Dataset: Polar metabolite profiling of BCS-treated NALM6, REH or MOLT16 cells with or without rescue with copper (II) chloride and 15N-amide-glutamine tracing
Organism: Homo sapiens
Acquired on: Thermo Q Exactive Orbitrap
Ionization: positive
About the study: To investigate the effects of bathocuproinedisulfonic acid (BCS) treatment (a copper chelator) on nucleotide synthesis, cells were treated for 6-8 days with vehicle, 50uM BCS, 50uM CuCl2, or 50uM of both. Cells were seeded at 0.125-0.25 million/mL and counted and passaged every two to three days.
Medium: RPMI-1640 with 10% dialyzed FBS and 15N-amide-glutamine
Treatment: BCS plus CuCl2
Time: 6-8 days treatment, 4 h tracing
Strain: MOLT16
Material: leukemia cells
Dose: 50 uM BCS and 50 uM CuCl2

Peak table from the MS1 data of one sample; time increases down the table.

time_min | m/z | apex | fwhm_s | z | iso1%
1.97 | 276.195 | 1.7e5 | 29 | - | -
1.97 | 193.123 | 1.7e5 | 26 | - | -
1.97 | 764.592 | 1.6e5 | 13 | - | -
1.97 | 322.294 | 1.4e5 | 12 | - | -
1.99 | 243.182 | 6.9e5 | 17 | - | -
1.99 | 373.174 | 2.6e5 | 31 | - | -
1.99 | 433.330 | 1.7e5 | 28 | - | -
1.99 | 313.320 | 1.6e5 | 20 | - | -
1.99 | 265.179 | 1.5e5 | 10 | - | -
1.99 | 114.103 | 1.5e5 | 29 | - | -
2.01 | 522.356 | 5.0e5 | 20 | 1 | 33
2.01 | 288.252 | 2.2e5 | 20 | - | -
2.01 | 209.060 | 1.1e5 | 15 | - | -
2.04 | 264.078 | 8.8e5 | 18 | 1 | 17
2.04 | 251.185 | 4.8e5 | 22 | - | -
2.04 | 497.343 | 3.2e5 | 21 | - | -
2.04 | 209.154 | 3.1e5 | 40 | - | -
2.04 | 365.094 | 2.8e5 | 15 | - | -
2.04 | 378.986 | 2.4e5 | 16 | - | -
2.04 | 205.159 | 2.2e5 | 22 | - | -
2.04 | 217.107 | 2.1e5 | 35 | - | -
2.04 | 309.226 | 1.8e5 | 54 | - | -
2.04 | 254.211 | 1.8e5 | 12 | - | -
2.04 | 387.192 | 1.7e5 | 18 | - | -
2.04 | 501.115 | 1.6e5 | 20 | - | -
2.04 | 192.139 | 1.4e5 | 22 | - | -
2.04 | 102.091 | 1.1e5 | 9 | - | -
2.06 | 176.071 | 5.9e5 | 21 | - | -
2.06 | 358.367 | 3.5e5 | 35 | - | -
2.06 | 544.341 | 2.4e5 | 22 | - | -
2.06 | 380.166 | 2.3e5 | 138 | - | -
2.06 | 193.159 | 2.1e5 | 34 | - | -
2.06 | 175.148 | 1.7e5 | 26 | - | -
2.06 | 487.099 | 1.5e5 | 9 | - | -
2.09 | 167.107 | 1.6e5 | 31 | - | -
2.09 | 356.013 | 1.5e5 | 18 | - | -
2.09 | 113.107 | 1.4e5 | 7 | - | -
2.09 | 648.626 | 1.2e5 | 21 | - | -
2.11 | 229.199 | 4.5e5 | 35 | - | -
2.11 | 211.097 | 2.1e5 | 31 | - | -
2.11 | 163.133 | 2.0e5 | 51 | - | -
2.11 | 482.360 | 1.6e5 | 18 | - | -
2.14 | 432.279 | 2.0e5 | 12 | - | -
2.14 | 473.083 | 1.7e5 | 13 | - | -
2.14 | 181.159 | 1.6e5 | 16 | - | -
2.14 | 286.248 | 1.3e5 | 18 | - | -
2.16 | 198.186 | 4.7e5 | 24 | - | -
2.16 | 302.242 | 2.4e5 | 22 | - | -
2.16 | 225.196 | 2.0e5 | 43 | - | -
2.16 | 309.125 | 1.9e5 | 13 | - | -
2.16 | 208.170 | 1.8e5 | 22 | - | -
2.16 | 476.306 | 1.6e5 | 10 | - | -
2.16 | 318.053 | 1.5e5 | 21 | - | -
2.16 | 123.100 | 1.4e5 | 29 | - | -
2.16 | 163.112 | 1.4e5 | 22 | - | -
2.16 | 760.650 | 1.3e5 | 12 | - | -
2.16 | 195.138 | 1.3e5 | 15 | - | -
2.16 | 144.982 | 1.2e5 | 22 | - | -
2.18 | 216.196 | 3.1e5 | 18 | - | -
2.18 | 180.175 | 2.8e5 | 18 | - | -
2.18 | 147.092 | 2.0e5 | 128 | - | -
2.18 | 289.248 | 1.6e5 | 15 | - | -
2.18 | 357.277 | 1.5e5 | 12 | - | -
2.18 | 163.148 | 1.5e5 | 15 | - | -
2.18 | 227.164 | 1.3e5 | 6 | - | -
2.18 | 123.075 | 1.3e5 | 21 | - | -
2.18 | 702.535 | 1.2e5 | 13 | - | -
2.21 | 380.036 | 3.0e5 | 18 | - | -
2.21 | 410.325 | 2.0e5 | 13 | - | -
2.23 | 388.253 | 3.1e5 | 16 | - | -
2.23 | 214.180 | 2.9e5 | 38 | - | -
2.23 | 236.047 | 1.5e5 | 10 | - | -
2.26 | 343.294 | 2.3e5 | 19 | - | -
2.26 | 178.159 | 1.1e5 | 19 | - | -
2.28 | 212.165 | 7.6e5 | 15 | - | -
2.28 | 344.226 | 4.1e5 | 16 | - | -
2.28 | 230.175 | 3.5e5 | 16 | - | -
2.28 | 193.144 | 2.7e5 | 13 | - | -
2.28 | 249.134 | 2.1e5 | 26 | - | -
2.28 | 157.136 | 2.0e5 | 19 | - | -
2.28 | 136.040 | 1.4e5 | 18 | - | -
2.28 | 206.140 | 1.1e5 | 13 | - | -
2.31 | 142.123 | 1.7e5 | 94 | - | -
2.31 | 516.009 | 1.5e5 | 6 | - | -
2.31 | 281.139 | 1.3e5 | 9 | - | -
2.33 | 300.200 | 5.5e5 | 12 | - | -
2.33 | 283.174 | 3.7e5 | 15 | - | -
2.33 | 427.094 | 2.0e5 | 13 | - | -
2.36 | 400.242 | 1.3e5 | 10 | - | -
2.38 | 222.032 | 4.9e5 | 12 | - | -
2.38 | 172.133 | 3.5e5 | 46 | - | -
2.38 | 224.029 | 1.7e5 | 7 | - | -
2.38 | 432.085 | 1.6e5 | 6 | - | -
2.38 | 300.289 | 1.5e5 | 12 | - | -
2.38 | 219.057 | 1.5e5 | 15 | - | -
2.41 | 445.051 | 5.6e5 | 9 | - | -
2.41 | 256.175 | 4.0e5 | 9 | - | -
2.41 | 196.097 | 2.2e5 | 10 | - | -
2.41 | 460.081 | 2.1e5 | 10 | - | -
2.41 | 310.110 | 1.2e5 | 26 | - | -
2.43 | 336.064 | 6.5e5 | 7 | - | -
2.43 | 325.102 | 6.0e5 | 21 | 1 | 27
2.43 | 198.149 | 4.4e5 | 7 | - | -
2.43 | 421.334 | 1.8e5 | 151 | - | -
2.45 | 240.063 | 6.1e5 | 7 | - | -
2.45 | 446.992 | 4.7e5 | 10 | - | -
2.45 | 151.087 | 4.0e5 | 21 | - | -
2.45 | 191.093 | 3.9e5 | 22 | - | -
2.45 | 462.966 | 3.5e5 | 7 | - | -
2.45 | 135.055 | 2.8e5 | 24 | - | -
2.45 | 147.055 | 2.7e5 | 7 | - | -
2.45 | 211.119 | 2.4e5 | 41 | - | -
2.45 | 233.114 | 2.2e5 | 34 | - | -
2.45 | 283.029 | 2.1e5 | 43 | - | -
2.45 | 177.077 | 2.1e5 | 35 | - | -
2.45 | 216.124 | 2.0e5 | 59 | - | -
2.45 | 221.170 | 1.4e5 | 19 | - | -
2.48 | 126.066 | 8.3e5 | 37 | - | -
2.48 | 114.092 | 5.8e5 | 43 | - | -
2.48 | 123.067 | 5.2e5 | 19 | - | -
2.48 | 176.093 | 4.6e5 | 47 | - | -
2.48 | 141.077 | 4.3e5 | 37 | - | -
2.48 | 208.119 | 4.2e5 | 37 | - | -
2.48 | 197.104 | 4.2e5 | 35 | - | -
2.48 | 175.098 | 4.1e5 | 37 | - | -
2.48 | 209.103 | 4.0e5 | 38 | - | -
2.48 | 164.082 | 3.6e5 | 29 | - | -
2.48 | 218.104 | 3.5e5 | 19 | - | -
2.48 | 135.067 | 3.1e5 | 47 | - | -
2.48 | 185.104 | 2.8e5 | 21 | - | -
2.48 | 217.119 | 2.8e5 | 22 | - | -
2.48 | 188.093 | 2.8e5 | 22 | - | -
2.48 | 213.099 | 2.8e5 | 74 | - | -
2.48 | 169.072 | 2.3e5 | 35 | - | -
2.48 | 181.072 | 2.2e5 | 22 | - | -
2.48 | 222.135 | 2.2e5 | 25 | - | -
2.48 | 212.150 | 2.2e5 | 18 | - | -
2.48 | 207.088 | 2.2e5 | 55 | - | -
2.48 | 180.125 | 2.0e5 | 46 | - | -
2.48 | 247.130 | 2.0e5 | 50 | - | -
2.48 | 248.114 | 2.0e5 | 74 | - | -
2.48 | 180.077 | 1.9e5 | 35 | - | -
2.48 | 186.088 | 1.8e5 | 53 | - | -
2.48 | 234.098 | 1.7e5 | 22 | - | -
2.48 | 219.124 | 1.7e5 | 26 | - | -
2.48 | 295.091 | 1.5e5 | 52 | - | -
2.48 | 203.104 | 1.5e5 | 16 | - | -
2.48 | 191.129 | 1.5e5 | 24 | - | -
2.48 | 107.060 | 1.4e5 | 43 | - | -
2.48 | 139.062 | 1.4e5 | 31 | - | -
2.48 | 136.051 | 1.3e5 | 12 | - | -
2.50 | 136.063 | 5.7e5 | 13 | - | -
2.50 | 120.068 | 5.0e5 | 19 | - | -
2.50 | 190.098 | 4.4e5 | 40 | - | -
2.50 | 194.140 | 2.2e5 | 21 | - | -
2.50 | 152.118 | 2.0e5 | 38 | - | -
2.50 | 212.114 | 1.5e5 | 7 | - | -
2.50 | 113.107 | 1.4e5 | 21 | - | -
2.53 | 244.119 | 1.6e5 | 15 | - | -
2.53 | 157.097 | 1.6e5 | 10 | - | -
2.53 | 187.098 | 1.5e5 | 34 | - | -
2.55 | 99.092 | 4.6e5 | 46 | - | -
2.55 | 100.051 | 1.9e5 | 55 | - | -
2.55 | 97.064 | 1.5e5 | 13 | - | -
2.55 | 176.082 | 1.4e5 | 31 | - | -
2.55 | 221.092 | 1.3e5 | 16 | - | -
2.58 | 183.088 | 4.4e5 | 49 | - | -
2.58 | 102.066 | 3.8e5 | 19 | - | -
2.58 | 182.093 | 3.4e5 | 35 | - | -
2.58 | 134.071 | 3.3e5 | 72 | - | -
2.58 | 236.114 | 2.9e5 | 41 | - | -
2.58 | 145.097 | 2.8e5 | 24 | - | -
2.58 | 116.082 | 2.4e5 | 37 | - | -
2.58 | 207.124 | 2.4e5 | 41 | - | -
2.58 | 223.119 | 2.3e5 | 35 | - | -
2.58 | 221.103 | 2.1e5 | 47 | - | -
2.58 | 210.099 | 2.0e5 | 56 | - | -
2.58 | 194.093 | 1.9e5 | 78 | - | -
2.58 | 196.108 | 1.9e5 | 78 | - | -
2.58 | 114.103 | 1.7e5 | 13 | - | -
2.58 | 208.108 | 1.7e5 | 12 | - | -
2.58 | 130.061 | 1.5e5 | 41 | - | -
2.58 | 225.098 | 1.5e5 | 15 | - | -
2.58 | 200.103 | 1.3e5 | 15 | - | -
2.58 | 182.191 | 1.2e5 | 21 | - | -
2.60 | 73.076 | 8.0e5 | 21 | - | -
2.60 | 169.097 | 6.8e5 | 32 | - | -
2.60 | 184.108 | 2.8e5 | 22 | - | -
2.60 | 208.016 | 2.2e5 | 15 | - | -
2.63 | 431.035 | 3.8e5 | 32 | - | -
2.63 | 138.092 | 2.1e5 | 37 | - | -
2.63 | 123.092 | 2.1e5 | 136 | - | -
2.63 | 250.129 | 2.0e5 | 29 | - | -
2.63 | 141.085 | 1.9e5 | 88 | - | -
2.63 | 238.130 | 1.9e5 | 46 | - | -
2.63 | 245.114 | 1.8e5 | 16 | - | -
2.63 | 132.077 | 1.5e5 | 12 | - | -
2.63 | 262.129 | 1.4e5 | 16 | - | -
2.63 | 171.124 | 1.3e5 | 22 | - | -
2.63 | 163.112 | 1.2e5 | 21 | - | -
2.65 | 294.053 | 8.2e5 | 18 | 1 | 15
2.65 | 355.112 | 2.8e5 | 44 | - | -
2.65 | 127.098 | 1.7e5 | 69 | - | -
2.65 | 352.084 | 1.6e5 | 19 | - | -
2.68 | 130.098 | 5.5e5 | 46 | - | -
2.68 | 87.055 | 5.3e5 | 46 | - | -
2.68 | 220.119 | 4.9e5 | 21 | - | -
2.68 | 86.084 | 4.4e5 | 44 | - | -
2.68 | 192.125 | 4.2e5 | 97 | - | -
2.68 | 164.093 | 4.0e5 | 63 | - | -
2.68 | 148.087 | 3.7e5 | 38 | - | -
2.68 | 76.039 | 3.4e5 | 59 | - | -
2.68 | 153.066 | 3.0e5 | 29 | - | -
2.68 | 259.129 | 2.4e5 | 46 | - | -
2.68 | 172.108 | 2.3e5 | 37 | - | -
2.68 | 543.067 | 2.2e5 | 25 | - | -
2.68 | 100.087 | 2.1e5 | 22 | - | -
2.68 | 154.061 | 2.0e5 | 68 | - | -
2.68 | 75.055 | 2.0e5 | 68 | - | -
2.68 | 101.107 | 1.9e5 | 27 | - | -
2.68 | 155.129 | 1.9e5 | 52 | - | -
2.68 | 206.140 | 1.9e5 | 44 | - | -
2.68 | 229.119 | 1.7e5 | 21 | - | -
2.68 | 179.129 | 1.7e5 | 101 | - | -
2.68 | 100.076 | 1.6e5 | 59 | - | -
2.68 | 216.196 | 1.5e5 | 19 | - | -
2.68 | 169.086 | 1.4e5 | 38 | - | -
2.68 | 133.086 | 1.2e5 | 12 | - | -
2.68 | 388.253 | 1.1e5 | 7 | - | -
2.70 | 95.060 | 5.6e5 | 16 | - | -
2.70 | 168.123 | 3.9e5 | 15 | - | -
2.70 | 251.102 | 3.7e5 | 21 | - | -
2.70 | 279.097 | 3.6e5 | 22 | - | -
2.70 | 199.119 | 1.9e5 | 60 | - | -
2.70 | 89.060 | 1.4e5 | 12 | - | -
2.70 | 302.243 | 1.3e5 | 12 | - | -
2.70 | 208.170 | 1.1e5 | 13 | - | -
2.72 | 323.086 | 8.5e5 | 25 | 1 | 16
2.72 | 170.045 | 6.8e5 | 24 | - | -
2.72 | 298.096 | 2.2e5 | 22 | - | -
2.72 | 102.091 | 1.5e5 | 50 | - | -
2.72 | 433.330 | 1.2e5 | 10 | - | -
2.75 | 351.081 | 7.5e5 | 24 | - | -
2.75 | 101.035 | 2.7e5 | 27 | - | -
2.75 | 115.050 | 2.1e5 | 79 | - | -
2.75 | 219.135 | 1.3e5 | 19 | - | -
2.77 | 164.101 | 1.2e5 | 18 | - | -
2.77 | 230.175 | 1.0e5 | 10 | - | -
2.80 | 624.028 | 3.9e5 | 21 | 1 | 30
2.80 | 188.056 | 3.9e5 | 30 | - | -
2.82 | 156.077 | 8.5e5 | 34 | - | -
2.82 | 152.082 | 7.8e5 | 49 | - | -
2.82 | 170.093 | 6.8e5 | 13 | - | -
2.82 | 165.077 | 6.3e5 | 49 | - | -
2.82 | 125.084 | 6.0e5 | 53 | - | -
2.82 | 193.109 | 5.9e5 | 15 | - | -
2.82 | 99.079 | 5.6e5 | 10 | - | -
2.82 | 194.104 | 4.6e5 | 47 | - | -
2.82 | 141.066 | 4.4e5 | 59 | - | -
2.82 | 99.075 | 4.3e5 | 53 | - | -
2.82 | 206.104 | 4.0e5 | 46 | - | -
2.82 | 195.088 | 3.9e5 | 15 | - | -
2.82 | 196.120 | 3.6e5 | 47 | - | -
2.82 | 131.082 | 3.5e5 | 28 | - | -
2.82 | 232.119 | 3.2e5 | 49 | - | -
2.82 | 168.077 | 3.1e5 | 56 | - | -
2.82 | 139.074 | 2.9e5 | 89 | - | -
2.82 | 171.088 | 2.7e5 | 32 | - | -
2.82 | 178.098 | 2.5e5 | 46 | - | -
2.82 | 111.067 | 2.5e5 | 30 | - | -
2.82 | 224.114 | 2.4e5 | 53 | - | -
2.82 | 189.114 | 2.0e5 | 71 | - | -
2.82 | 283.091 | 2.0e5 | 25 | - | -
2.82 | 139.062 | 1.9e5 | 10 | - | -
2.82 | 146.093 | 1.8e5 | 29 | - | -
2.82 | 120.056 | 1.6e5 | 47 | - | -
2.82 | 152.093 | 1.5e5 | 10 | - | -
2.82 | 246.134 | 1.5e5 | 10 | - | -
2.82 | 262.129 | 1.4e5 | 10 | - | -
2.82 | 310.110 | 1.4e5 | 108 | - | -
2.82 | 171.077 | 1.4e5 | 21 | - | -
2.82 | 98.048 | 1.3e5 | 10 | - | -
2.82 | 263.125 | 1.3e5 | 13 | - | -
2.82 | 193.144 | 1.3e5 | 18 | - | -
2.82 | 211.170 | 1.2e5 | 22 | - | -
2.82 | 227.103 | 1.1e5 | 13 | - | -
2.85 | 220.072 | 1.7e5 | 46 | - | -
2.85 | 818.635 | 1.5e5 | 7 | - | -
2.85 | 157.097 | 1.4e5 | 40 | - | -
2.85 | 838.552 | 1.4e5 | 18 | - | -
2.85 | 225.087 | 1.2e5 | 9 | - | -
2.87 | 332.330 | 3.2e5 | 57 | - | -
2.87 | 337.102 | 2.3e5 | 53 | - | -
2.87 | 136.063 | 2.0e5 | 6 | - | -
2.87 | 299.086 | 1.8e5 | 13 | - | -
2.90 | 146.981 | 8.0e5 | 30 | - | -
2.90 | 201.087 | 5.3e5 | 9 | - | -
2.90 | 197.092 | 3.5e5 | 63 | - | -
2.90 | 134.081 | 2.3e5 | 16 | - | -
2.90 | 250.118 | 1.6e5 | 60 | - | -
2.90 | 289.054 | 1.4e5 | 13 | - | -
2.90 | 141.103 | 1.4e5 | 30 | - | -
2.92 | 124.064 | 2.1e5 | 38 | - | -
2.92 | 812.540 | 1.4e5 | 16 | - | -
2.92 | 208.155 | 1.3e5 | 9 | - | -
2.92 | 103.956 | 1.1e5 | 18 | - | -
2.92 | 116.071 | 9.3e4 | 12 | - | -
2.95 | 417.020 | 8.8e5 | 24 | 1 | 23
2.95 | 227.066 | 6.8e5 | 19 | - | -
2.95 | 396.084 | 1.7e5 | 31 | - | -
2.95 | 269.076 | 1.6e5 | 19 | - | -
2.95 | 719.539 | 1.4e5 | 10 | - | -
2.95 | 323.032 | 1.0e5 | 10 | - | -
2.95 | 664.456 | 1.0e5 | 16 | - | -
2.97 | 256.092 | 8.1e5 | 18 | - | -
2.97 | 278.113 | 1.6e5 | 30 | - | -
2.97 | 355.062 | 1.4e5 | 12 | - | -
2.97 | 196.061 | 1.3e5 | 18 | - | -
2.97 | 212.150 | 9.6e4 | 9 | - | -
3.00 | 341.042 | 4.2e5 | 18 | - | -
3.00 | 200.056 | 3.0e5 | 13 | - | -
3.00 | 554.105 | 2.4e5 | 25 | - | -
3.00 | 173.201 | 1.9e5 | 116 | - | -
3.00 | 90.055 | 1.2e5 | 24 | - | -
3.04 | 180.113 | 2.3e5 | 53 | - | -
3.04 | 136.063 | 2.2e5 | 25 | - | -
3.04 | 329.004 | 1.1e5 | 6 | - | -
3.04 | 202.181 | 9.8e4 | 18 | - | -
3.07 | 304.299 | 7.8e5 | 47 | - | -
3.07 | 271.092 | 2.9e5 | 30 | - | -
3.09 | 246.169 | 4.4e5 | 19 | - | -
3.09 | 132.066 | 3.8e5 | 28 | - | -
3.09 | 124.083 | 2.6e5 | 15 | - | -
3.09 | 154.990 | 2.0e5 | 75 | - | -
3.09 | 102.128 | 1.0e5 | 13 | - | -
3.12 | 170.118 | 2.0e5 | 44 | - | -
3.12 | 283.174 | 1.2e5 | 25 | - | -
3.12 | 123.041 | 1.1e5 | 34 | - | -
3.12 | 171.124 | 1.1e5 | 13 | - | -
3.12 | 164.101 | 1.0e5 | 12 | - | -
3.14 | 114.055 | 2.2e5 | 66 | - | -
3.14 | 167.101 | 1.9e5 | 51 | - | -
3.14 | 199.145 | 1.2e5 | 30 | - | -
3.14 | 216.087 | 1.1e5 | 18 | - | -
3.17 | 130.086 | 3.4e5 | 28 | - | -
3.17 | 444.379 | 1.8e5 | 94 | - | -
3.17 | 209.154 | 1.1e5 | 26 | - | -
3.17 | 119.061 | 1.1e5 | 24 | - | -
3.17 | 335.084 | 9.6e4 | 9 | - | -
3.17 | 169.145 | 8.9e4 | 9 | - | -
3.19 | 156.066 | 3.9e5 | 67 | - | -
3.19 | 148.097 | 1.6e5 | 15 | - | -
3.24 | 327.117 | 1.4e5 | 54 | - | -
3.24 | 163.112 | 1.1e5 | 32 | - | -
3.27 | 498.880 | 2.9e5 | 32 | - | -
3.27 | 126.055 | 2.4e5 | 38 | - | -
3.27 | 461.358 | 1.9e5 | 78 | - | -
3.27 | 305.302 | 1.7e5 | 44 | - | -
3.27 | 256.175 | 1.3e5 | 25 | - | -
3.27 | 217.071 | 9.4e4 | 7 | - | -
3.29 | 139.087 | 3.1e5 | 41 | - | -
3.29 | 303.070 | 1.8e5 | 13 | - | -
3.29 | 147.077 | 1.0e5 | 13 | - | -
3.29 | 505.982 | 1.0e5 | 12 | - | -
3.32 | 297.107 | 1.4e5 | 63 | - | -
3.32 | 208.108 | 1.1e5 | 10 | - | -
3.32 | 101.107 | 1.0e5 | 22 | - | -
3.34 | 340.112 | 2.6e5 | 31 | - | -
3.34 | 316.065 | 1.5e5 | 24 | - | -
3.34 | 277.218 | 1.4e5 | 15 | - | -
3.34 | 211.169 | 1.1e5 | 19 | - | -
3.36 | 482.905 | 6.8e5 | 39 | 1 | 18
3.36 | 207.074 | 2.7e5 | 16 | - | -
3.36 | 243.112 | 2.1e5 | 19 | - | -
3.36 | 329.097 | 1.5e5 | 15 | - | -
3.36 | 311.086 | 1.5e5 | 21 | - | -
3.39 | 119.082 | 7.8e5 | 7 | - | -
3.39 | 910.847 | 4.2e5 | 23 | - | -
3.39 | 127.106 | 1.7e5 | 56 | - | -
3.39 | 152.101 | 1.5e5 | 54 | - | -
3.41 | 474.009 | 6.9e5 | 49 | - | -
3.41 | 222.098 | 2.6e5 | 20 | - | -
3.41 | 100.039 | 2.0e5 | 20 | - | -
3.41 | 186.089 | 1.4e5 | 15 | - | -
3.41 | 206.066 | 1.4e5 | 85 | - | -
3.41 | 72.044 | 1.2e5 | 32 | - | -
3.41 | 178.159 | 1.1e5 | 35 | - | -
3.44 | 218.066 | 1.6e5 | 18 | - | -
3.44 | 327.007 | 1.0e5 | 21 | - | -
3.46 | 306.081 | 6.9e5 | 18 | - | -
3.46 | 288.070 | 5.8e5 | 16 | - | -
3.46 | 373.123 | 2.7e5 | 25 | - | -
3.46 | 152.071 | 2.2e5 | 19 | - | -
3.46 | 911.849 | 1.7e5 | 20 | - | -
3.46 | 912.844 | 1.6e5 | 22 | - | -
3.46 | 116.071 | 1.2e5 | 26 | - | -
3.49 | 214.071 | 2.9e5 | 53 | - | -
3.49 | 124.082 | 2.2e5 | 10 | - | -
3.49 | 114.068 | 1.6e5 | 12 | - | -
3.49 | 123.100 | 1.2e5 | 34 | - | -
